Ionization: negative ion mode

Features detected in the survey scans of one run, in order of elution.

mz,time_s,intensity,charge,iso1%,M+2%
661.272,384,8.1e0,-,-,-
103.922,384,1.7e1,-,-,-
615.267,384,9.1e0,-,-,-
632.273,384,3.0e0,-,-,-
677.126,385,1.0e1,-,-,-
133.014,385,5.4e0,-,-,-
117.929,385,1.6e1,-,-,-
145.930,385,1.3e1,-,-,-
135.902,385,8.1e0,-,-,-
618.268,385,6.1e0,-,-,-
115.921,386,3.0e1,-,-,-
591.172,386,2.8e1,-,-,-
118.994,386,9.5e0,-,-,-
127.869,387,1.3e1,-,-,-
611.109,387,7.1e0,-,-,-
128.927,387,4.1e0,-,-,-
648.304,388,3.0e0,-,-,-
623.192,389,3.2e1,-,-,-
624.221,389,1.0e1,-,-,-
162.983,389,1.7e1,-,-,-
172.864,390,1.1e1,-,-,-
112.987,390,8.2e0,-,-,-
789.251,390,7.2e0,-,-,-
137.010,390,4.4e1,-,-,-
125.877,390,1.7e1,-,-,-
183.015,391,1.2e1,-,-,-
160.843,391,8.1e0,-,-,-
173.876,391,1.0e1,-,-,-
134.897,392,7.1e0,-,-,-
605.345,393,2.2e1,-,-,-
379.773,393,3.0e0,-,-,-
114.940,393,8.1e0,-,-,-
476.104,394,6.1e0,-,-,-
134.989,394,9.1e0,-,-,-
619.330,394,7.6e0,-,-,-
146.937,395,1.8e1,-,-,-
145.934,395,1.3e1,-,-,-
134.890,396,1.1e1,-,-,-
352.844,396,7.1e0,-,-,-
162.842,396,6.1e0,-,-,-
